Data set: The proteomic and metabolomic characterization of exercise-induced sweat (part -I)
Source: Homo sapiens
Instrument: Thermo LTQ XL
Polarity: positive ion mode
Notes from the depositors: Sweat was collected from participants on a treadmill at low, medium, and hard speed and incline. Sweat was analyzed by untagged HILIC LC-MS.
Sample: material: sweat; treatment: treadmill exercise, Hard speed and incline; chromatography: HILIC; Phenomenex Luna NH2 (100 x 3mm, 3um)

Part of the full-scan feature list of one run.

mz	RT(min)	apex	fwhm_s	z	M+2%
305.157	0.65	1.8e6	1	-	-
423.274	0.65	1.0e6	1	2	-
445.287	0.65	9.7e5	1	2	-
467.299	0.65	9.7e5	1	2	-
489.313	0.65	8.0e5	1	-	-
393.210	0.65	5.5e5	1	-	-
277.105	0.65	4.8e5	1	-	-
349.183	0.65	4.5e5	1	-	-
332.331	0.65	4.3e5	1	-	-
511.325	0.65	3.7e5	1	-	-
321.131	0.65	3.6e5	1	-	-
409.181	0.65	3.3e5	1	-	-
365.156	0.65	3.2e5	1	-	-
401.261	0.65	2.7e5	1	-	-
489.813	0.65	2.3e5	1	-	-
239.149	0.66	1.0e7	2	1	-
256.175	0.66	9.4e6	2	1	-
261.131	0.66	3.9e6	2	1	-
327.201	0.66	7.5e5	1	-	-
195.122	0.66	6.2e6	3	1	-
212.149	0.66	2.4e6	3	1	-
270.191	0.66	1.7e5	1	-	-
230.248	0.66	3.6e6	1	1	-
284.207	0.66	1.5e6	4	-	-
130.159	0.66	1.3e6	1	-	-
217.104	0.67	1.3e6	2	1	-
240.180	0.67	5.6e5	4	-	-
177.102	0.67	2.6e5	2	-	-
285.210	0.67	2.4e5	4	-	-
107.967	0.68	1.9e5	3	-	-
186.874	0.69	1.5e5	2	-	-
185.128	0.71	2.0e5	5	-	-
122.043	0.77	2.7e5	4	-	-
197.103	0.77	2.4e5	4	-	-
139.050	0.78	3.8e7	4	1	-
121.039	0.78	4.0e6	4	-	-
161.032	0.78	3.2e5	5	-	-
186.885	0.80	1.4e5	1	-	-
186.865	0.81	1.5e5	1	-	-
74.060	0.87	1.4e5	1	-	-
319.257	0.87	1.3e5	1	-	-
121.072	0.87	3.0e5	4	-	-
116.070	0.88	1.6e5	3	-	-
230.248	0.89	1.3e6	5	1	-
261.129	0.89	2.2e5	3	-	-
64.016	0.90	1.1e7	4	-	-
61.039	0.90	6.3e6	5	-	-
427.160	0.90	1.5e5	3	-	-
105.042	0.90	1.9e6	4	1	-
78.066	0.90	4.2e5	5	-	-
65.019	0.91	2.4e5	4	-	-
102.066	0.91	2.4e5	5	-	-
161.032	0.91	1.5e5	4	-	-
409.151	0.92	1.9e5	5	-	-
79.989	0.92	1.0e6	5	-	-
186.870	0.99	1.5e5	1	-	-
102.127	0.99	1.4e5	5	-	-
409.154	1.00	1.5e5	2	-	-
162.149	1.04	4.1e5	4	-	-
235.119	1.09	9.0e5	5	1	-
140.053	1.10	2.0e6	4	-	-
343.295	1.10	4.9e5	8	-	-
163.123	1.10	4.9e6	4	1	-
121.039	1.10	1.6e5	3	-	-
83.060	1.10	1.4e5	4	-	-
186.880	1.11	1.6e5	2	-	-
139.050	1.11	3.0e7	4	-	-
88.075	1.13	2.8e5	16	-	-
178.143	1.13	2.7e5	2	-	-
136.048	1.13	2.0e5	2	-	-
227.125	1.14	4.2e5	2	-	-
114.066	1.14	1.8e6	4	-	-
118.122	1.15	2.9e5	2	-	-
326.217	1.16	1.6e5	1	-	-
90.055	1.18	2.7e5	3	-	-
132.138	1.18	2.7e5	3	-	-
118.086	1.19	2.7e5	7	-	-
116.070	1.19	1.8e5	10	-	-
74.096	1.21	4.8e6	3	-	-
75.100	1.22	2.2e5	3	-	-
104.107	1.28	1.8e7	2	1	-
134.117	1.33	4.0e6	2	1	-
287.044	1.33	1.9e5	5	-	-
283.050	1.35	1.8e5	4	-	-
301.284	1.37	1.9e5	4	-	-
150.112	1.38	9.9e5	2	-	-
186.879	1.39	1.3e5	2	-	-
164.128	1.42	4.9e5	2	-	-
120.102	1.42	4.8e5	2	-	-
90.091	1.43	1.5e6	2	-	-
186.878	1.44	1.4e5	2	-	-
181.037	1.51	1.7e5	10	-	-
177.043	1.52	6.8e5	9	-	-
179.040	1.52	5.6e5	8	-	-
285.046	1.52	2.9e5	5	-	-
283.050	1.52	2.0e5	7	-	-
287.044	1.55	2.0e5	7	-	-
104.107	1.66	2.4e5	4	-	-
186.876	1.70	1.4e5	1	-	-
261.132	1.73	1.5e5	2	-	-
61.039	1.75	2.0e5	22	-	-
246.170	1.76	1.8e5	5	-	-
261.132	1.78	1.3e5	2	-	-
186.873	1.78	1.5e5	2	-	-
116.070	1.79	1.6e5	5	-	-
87.092	1.86	1.3e5	2	-	-
195.122	1.87	1.8e5	11	-	-
88.075	1.87	2.6e5	44	-	-
217.104	1.88	2.1e5	10	-	-
106.086	1.89	1.9e6	7	-	-
116.071	1.90	1.3e5	1	-	-
74.060	1.91	1.4e5	6	-	-
186.861	2.00	1.3e5	1	-	-
87.092	2.03	1.4e5	9	-	-
186.881	2.06	1.4e5	3	-	-
116.070	2.06	1.4e5	1	-	-
217.104	2.06	1.3e5	4	-	-
186.872	2.09	1.5e5	2	-	-
231.170	2.09	2.2e6	10	-	-
232.174	2.11	2.9e5	7	-	-
100.112	2.17	3.0e5	76	-	-
186.878	2.23	1.8e5	2	-	-
217.104	2.23	1.4e5	4	-	-
217.104	2.26	1.4e5	4	-	-
126.022	2.27	2.0e5	4	-	-
87.092	2.31	1.3e5	5	-	-
87.091	2.35	1.4e5	1	-	-
74.096	2.38	1.5e6	73	-	-
217.104	2.40	1.5e5	3	-	-
195.123	2.40	1.4e5	12	-	-
186.878	2.41	1.4e5	2	-	-
61.039	2.42	1.3e5	5	-	-
217.104	2.48	2.2e5	2	-	-
74.060	2.54	1.3e5	3	-	-
116.070	2.55	1.4e5	13	-	-
182.160	2.58	2.1e5	8	-	-
115.086	2.60	2.6e6	14	-	-
87.091	2.61	1.6e5	7	-	-
217.105	2.64	1.9e5	5	-	-
116.089	2.64	1.5e5	11	-	-
261.133	2.67	1.4e5	2	-	-
116.070	2.67	1.5e5	1	-	-
195.123	2.68	1.3e5	8	-	-
116.070	2.75	1.4e5	2	-	-
409.150	2.77	1.9e5	3	-	-
186.869	2.80	1.4e5	1	-	-
118.086	2.82	9.6e5	8	-	-
186.877	2.83	1.4e5	2	-	-
427.160	2.85	2.1e5	7	-	-
133.105	2.85	6.4e5	17	-	-
138.116	2.85	5.6e5	18	-	-
105.042	2.85	4.7e5	25	-	-
186.870	2.85	1.5e5	2	-	-
166.086	2.86	4.2e6	9	1	-
130.050	2.86	2.0e5	2	-	-
176.113	2.86	1.0e7	9	-	-
132.102	2.86	9.1e6	17	-	-
175.110	2.88	7.3e5	9	-	-
86.096	2.89	9.3e5	17	-	-
120.080	2.89	3.4e5	7	-	-
129.104	2.91	5.1e5	8	-	-
186.878	2.93	1.4e5	2	-	-
409.154	2.97	1.5e5	2	-	-
139.119	2.98	1.3e7	18	-	-
116.070	2.99	1.4e5	2	-	-
409.153	3.00	1.3e5	1	-	-
427.160	3.03	2.2e5	12	-	-
62.060	3.04	3.8e5	13	-	-
186.867	3.04	1.3e5	2	-	-
92.110	3.04	1.2e6	17	-	-
116.070	3.08	1.5e5	5	-	-
409.149	3.10	1.4e5	7	-	-
195.123	3.17	1.3e5	5	-	-
186.867	3.19	1.6e5	2	-	-
74.096	3.20	1.4e6	37	-	-
122.081	3.20	1.6e5	14	-	-
166.086	3.25	1.4e5	1	-	-
74.060	3.33	1.4e5	5	-	-
158.068	3.36	2.9e5	8	-	-
155.069	3.37	3.0e5	8	-	-
150.058	3.38	6.7e5	8	-	-
109.063	3.38	2.1e5	9	-	-
427.159	3.38	1.7e5	3	-	-
186.891	3.39	1.4e5	1	-	-
125.937	3.40	1.7e5	9	-	-
156.072	3.41	6.7e6	8	-	-
138.048	3.41	4.2e5	8	-	-
84.911	3.43	1.8e5	5	-	-
204.123	3.44	1.8e5	10	-	-
186.863	3.44	1.4e5	2	-	-
139.050	3.45	1.4e5	16	-	-
86.096	3.47	1.4e5	10	-	-
195.122	3.49	1.4e5	4	-	-
74.060	3.49	1.3e5	3	-	-
87.091	3.53	1.4e5	5	-	-
409.151	3.53	1.4e5	9	-	-
186.870	3.54	1.3e5	1	-	-
188.070	3.59	4.8e5	8	-	-
186.872	3.60	1.5e5	3	-	-
139.050	3.61	1.4e5	7	-	-
205.097	3.62	2.6e6	8	1	-
118.086	3.64	5.3e6	9	-	-
72.081	3.66	5.3e5	9	-	-
186.874	3.66	1.3e5	1	-	-
119.089	3.66	3.0e5	7	-	-
124.100	3.67	5.1e6	8	-	-
77.091	3.67	4.1e5	8	-	-
116.070	3.70	5.6e6	8	-	-
70.065	3.72	2.2e5	8	-	-
121.081	3.73	2.9e5	4	-	-
122.084	3.73	7.7e6	8	-	-
112.895	3.73	1.6e5	5	-	-
117.074	3.74	3.2e5	7	-	-
75.075	3.74	2.1e5	8	-	-
124.922	3.80	2.5e5	8	-	-
122.924	3.81	1.3e6	23	-	-
112.895	3.81	1.4e5	5	-	-
79.990	3.87	3.5e7	31	-	-
81.988	3.91	2.7e6	31	-	-
208.884	3.92	2.1e5	20	-	-
80.986	3.92	1.9e5	14	-	-
80.993	3.92	8.0e5	30	-	-
79.982	3.93	1.5e5	1	-	-
290.847	3.93	7.2e5	21	-	-
292.845	3.93	2.3e5	20	-	-
186.854	3.96	1.5e5	2	-	-
206.886	3.99	9.6e5	24	-	-
72.081	3.99	1.3e5	2	-	-
80.986	4.02	1.5e5	9	-	-
79.982	4.06	1.4e5	3	-	-
186.867	4.07	1.5e5	2	-	-
79.997	4.10	1.4e5	1	-	-
74.060	4.14	1.3e5	4	-	-
233.079	4.16	1.4e5	7	-	-
277.104	4.16	1.3e5	4	-	-
186.871	4.17	1.5e5	2	-	-
192.108	4.21	1.1e6	20	-	-
182.081	4.21	9.5e5	19	-	-
186.857	4.21	1.4e5	1	-	-
186.887	4.27	1.3e5	1	-	-
86.096	4.30	1.5e5	2	-	-
195.122	4.37	1.3e5	1	-	-
186.864	4.40	1.5e5	1	-	-
122.924	4.41	1.5e5	6	-	-
186.875	4.44	1.5e5	2	-	-
100.112	4.45	2.4e5	4	-	-
186.883	4.46	1.4e5	1	-	-
174.938	4.49	1.6e5	3	-	-
242.925	4.50	3.5e5	2	-	-
186.872	4.52	1.6e5	1	-	-
216.923	4.53	1.6e5	2	-	-
186.866	4.54	1.7e5	1	-	-
64.016	4.55	1.1e8	22	1	-
105.042	4.55	2.2e7	20	-	-
362.926	4.55	3.0e6	21	-	-
227.955	4.55	5.4e5	16	-	-
295.943	4.55	2.1e5	6	-	-
106.039	4.55	1.8e5	2	-	-
159.967	4.56	2.7e5	18	-	-
242.926	4.58	1.6e5	3	-	-
294.939	4.58	3.9e6	21	-	-
430.913	4.58	1.6e6	19	-	-
186.862	4.61	1.8e5	2	-	-
64.025	4.62	2.4e5	13	-	-
115.086	4.62	1.4e5	2	-	-
64.005	4.62	2.2e5	4	-	-
65.013	4.64	4.4e5	17	-	-
100.112	4.64	1.6e5	2	-	-
431.917	4.64	1.4e5	1	-	-
90.976	4.64	7.4e6	22	-	-
136.982	4.64	3.0e5	10	-	-
158.964	4.65	1.1e7	22	-	-
498.900	4.65	6.0e5	19	-	-
228.955	4.65	2.3e5	16	-	-
64.020	4.66	9.1e5	2	-	-
78.031	4.66	1.6e5	10	-	-
226.951	4.66	1.5e7	21	-	-
106.045	4.66	1.0e6	19	-	-
64.026	4.71	1.6e5	3	-	-
363.930	4.72	2.6e5	14	-	-
64.009	4.72	4.3e5	4	-	-
100.112	4.72	1.5e5	4	-	-
186.872	4.73	1.8e5	3	-	-
132.003	4.74	2.0e6	18	-	-
199.990	4.75	2.3e5	18	-	-
116.070	4.75	1.9e5	8	-	-
295.942	4.75	1.9e5	10	-	-
64.025	4.75	1.6e5	3	-	-
64.010	4.76	4.5e5	4	-	-
186.857	4.76	1.3e5	2	-	-
363.927	4.77	1.9e5	2	-	-
64.021	4.78	4.7e5	6	-	-
81.988	4.78	1.4e5	3	-	-
228.955	4.80	1.6e5	2	-	-
139.119	4.80	2.1e5	10	-	-
64.010	4.82	3.6e5	1	-	-
186.875	4.82	1.6e5	2	-	-
64.011	4.84	7.2e5	1	-	-
186.879	4.85	1.3e5	1	-	-
242.926	4.87	1.9e5	13	-	-
64.010	4.88	2.9e5	1	-	-
64.020	4.88	5.7e5	3	-	-
122.084	4.90	1.4e5	1	-	-
186.866	4.90	1.6e5	2	-	-
115.086	4.95	2.4e5	10	-	-
64.011	5.06	1.3e5	2	-	-
81.988	5.12	1.9e5	35	-	-
164.029	5.19	2.1e5	11	-	-
186.885	5.20	1.3e5	2	-	-
74.060	5.23	1.5e5	12	-	-
120.065	5.28	3.0e5	12	-	-
186.864	5.28	1.8e5	2	-	-
87.091	5.28	1.7e5	13	-	-
125.076	5.29	1.7e5	3	-	-
87.091	5.39	1.5e5	5	-	-
132.003	5.41	1.3e5	1	-	-
162.112	5.44	5.1e5	6	-	-
427.155	5.44	1.5e5	1	-	-
134.018	5.45	1.8e5	4	-	-
427.161	5.45	1.6e5	2	-	-
409.151	5.47	1.5e5	4	-	-
90.055	5.48	3.6e6	5	1	-
94.062	5.48	1.1e6	4	-	-
116.070	5.52	2.3e5	3	-	-
186.888	5.61	1.5e5	1	-	-
186.881	5.64	1.6e5	3	-	-
120.065	5.65	1.3e5	4	-	-
115.086	5.70	1.7e5	6	-	-
186.877	5.70	1.6e5	1	-	-
139.119	5.72	1.4e5	3	-	-
150.013	5.74	2.8e5	8	-	-
132.076	5.76	2.9e5	3	-	-
106.050	5.78	1.4e6	4	-	-
133.061	5.78	7.6e5	3	-	-
177.024	5.78	1.6e5	3	-	-
115.086	5.81	1.5e5	11	-	-
147.076	5.81	2.3e5	4	-	-
247.140	5.87	2.1e5	2	-	-
81.988	5.91	1.6e5	5	-	-
76.039	5.93	7.8e5	3	-	-
226.952	5.98	1.4e5	3	-	-
124.087	5.98	1.7e5	11	-	-
90.091	5.99	1.3e5	7	-	-
186.887	6.00	1.6e5	3	-	-
139.119	6.06	1.4e5	4	-	-
267.109	6.07	2.9e5	2	-	-
116.070	6.09	2.0e5	3	-	-
75.100	6.09	1.5e5	7	-	-
186.877	6.09	1.5e5	2	-	-
195.123	6.13	1.8e5	12	-	-
72.081	6.13	1.3e5	8	-	-
139.118	6.18	1.6e5	4	-	-
75.100	6.18	1.6e5	8	-	-
65.019	6.21	1.4e5	3	-	-
72.081	6.23	1.4e5	5	-	-
139.119	6.24	1.4e5	9	-	-
124.087	6.25	1.5e5	7	-	-
351.201	6.30	2.0e5	2	-	-
198.085	6.31	7.5e5	3	-	-
176.103	6.31	1.2e7	2	1	-
159.076	6.31	2.0e6	2	1	-
90.091	6.34	1.4e5	8	-	-
86.096	6.40	1.5e5	1	-	-
139.118	6.40	1.4e5	3	-	-
90.091	6.40	1.3e5	4	-	-
87.091	6.42	2.2e5	33	-	-
148.060	6.44	4.5e6	2	1	-
136.063	6.44	2.5e5	2	-	-
168.077	6.44	1.7e5	2	-	-
154.074	6.45	3.8e6	2	-	-
130.050	6.45	2.9e5	2	-	-
153.071	6.45	1.9e5	1	-	-
186.881	6.45	1.6e5	1	-	-
90.091	6.46	1.3e5	2	-	-
124.086	6.48	1.6e5	3	-	-
116.070	6.50	1.9e5	17	-	-
195.122	6.51	2.2e5	5	-	-
156.076	6.51	7.6e6	4	1	-
110.071	6.51	2.4e5	5	-	-
165.088	6.52	2.9e6	4	-	-
164.085	6.52	1.5e5	3	-	-
139.119	6.57	1.7e5	7	-	-
186.884	6.57	1.3e5	1	-	-
134.044	6.59	7.9e5	2	-	-
186.874	6.60	1.6e5	2	-	-
139.055	6.60	4.8e5	2	-	-
124.087	6.66	1.3e5	3	-	-
195.122	6.73	2.1e5	15	-	-
186.876	6.75	1.6e5	1	-	-
203.150	6.76	2.1e5	2	-	-
72.081	6.77	1.7e5	4	-	-
90.091	6.79	1.7e5	6	-	-
116.070	6.80	2.1e5	45	-	-
205.081	6.81	1.8e5	2	-	-
72.081	6.83	1.3e5	1	-	-
235.092	6.84	2.1e5	2	-	-
186.874	6.86	2.2e5	2	-	-
139.119	6.88	1.7e5	11	-	-
124.087	6.89	1.5e5	5	-	-
186.877	6.89	1.7e5	1	-	-
